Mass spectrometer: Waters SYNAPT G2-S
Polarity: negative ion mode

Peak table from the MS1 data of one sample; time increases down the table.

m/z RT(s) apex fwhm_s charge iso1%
158.979 38 1.3e5 12 - -
114.989 38 3.6e4 17 - -
341.109 43 3.1e3 29 - -
191.020 46 1.2e6 12 1 5
111.009 46 5.9e5 12 - -
166.018 46 1.1e5 12 - -
154.999 46 7.7e3 17 - -
146.046 46 3.6e3 12 - -
119.035 46 3.6e3 24 - -
131.035 46 3.3e3 12 - -
163.062 46 2.5e3 12 - -
106.981 46 2.1e3 12 - -
129.019 51 2.3e5 17 1 5
147.030 51 1.8e5 17 1 5
173.009 51 6.0e4 21 - -
254.982 51 3.4e4 13 - -
101.024 51 2.1e4 17 - -
199.025 51 1.0e4 17 - -
155.035 51 9.9e3 17 - -
424.049 51 9.4e3 13 - -
223.046 51 8.5e3 21 - -
209.030 51 8.4e3 17 - -
204.052 51 6.4e3 13 - -
273.029 51 5.8e3 13 - -
127.040 51 5.2e3 21 - -
327.072 51 3.4e3 17 - -
290.088 51 3.2e3 13 - -
134.895 51 3.2e3 13 - -
211.001 51 2.2e3 17 - -
130.051 51 2.1e3 33 - -
260.023 55 1.6e4 16 1 13
175.025 55 1.2e4 25 - -
387.018 55 6.9e3 17 - -
187.072 55 5.6e3 21 - -
144.066 55 5.3e3 24 - -
373.038 55 4.0e3 24 - -
343.028 55 3.9e3 12 - -
187.025 55 3.5e3 20 - -
402.992 55 2.4e3 25 - -
282.005 55 2.3e3 12 - -
102.056 55 2.3e3 17 - -
180.033 60 5.5e4 12 - -
159.030 60 3.5e4 16 1 7
188.056 60 2.7e4 16 - -
351.057 60 2.6e4 16 - -
115.040 60 1.4e4 16 - -
204.981 60 1.2e4 17 - -
128.035 60 1.1e4 16 - -
435.958 60 1.0e4 16 - -
220.976 60 9.9e3 16 - -
293.033 60 8.7e3 16 - -
236.971 60 6.6e3 16 - -
203.997 60 6.0e3 16 - -
170.046 60 5.6e3 16 - -
310.969 60 5.0e3 16 - -
457.939 60 2.5e3 16 - -
141.019 60 2.2e3 24 - -
205.035 63 2.1e4 17 1 9
249.007 63 1.6e4 17 - -
157.014 63 1.4e4 17 - -
195.033 63 8.1e3 17 - -
210.044 63 7.0e3 12 - -
117.019 63 6.5e3 17 - -
168.981 63 5.3e3 17 - -
254.033 63 3.4e3 17 - -
160.061 63 2.9e3 25 - -
359.098 63 2.7e3 12 - -
222.992 67 8.3e4 12 - -
263.023 67 6.1e4 16 - -
324.072 67 3.9e4 20 1 15
344.039 67 1.2e4 16 - -
281.028 67 7.3e3 24 - -
440.083 67 4.9e3 16 - -
245.114 67 4.2e3 12 - -
227.067 67 3.7e3 24 - -
174.077 67 3.4e3 29 - -
135.030 67 3.3e3 16 - -
172.061 67 2.4e3 54 - -
192.981 72 4.3e4 17 - -
161.045 72 2.8e4 17 - -
338.051 72 5.9e3 17 - -
248.969 72 5.4e3 17 - -
143.035 72 5.2e3 20 - -
329.050 72 4.9e3 20 - -
206.997 72 2.8e3 20 - -
279.995 75 9.5e4 12 1 9
319.067 75 7.3e4 17 1 12
258.992 75 5.5e4 17 1 11
395.028 75 1.3e4 17 - -
186.077 75 1.0e4 12 - -
200.002 75 1.0e4 24 - -
280.973 75 7.2e3 17 - -
277.002 75 4.7e3 22 - -
439.017 75 4.3e3 17 - -
417.010 75 3.8e3 17 - -
215.002 75 3.5e3 17 - -
250.039 75 3.5e3 12 - -
187.007 75 3.3e3 17 - -
464.112 75 3.0e3 12 - -
341.049 75 2.8e3 24 - -
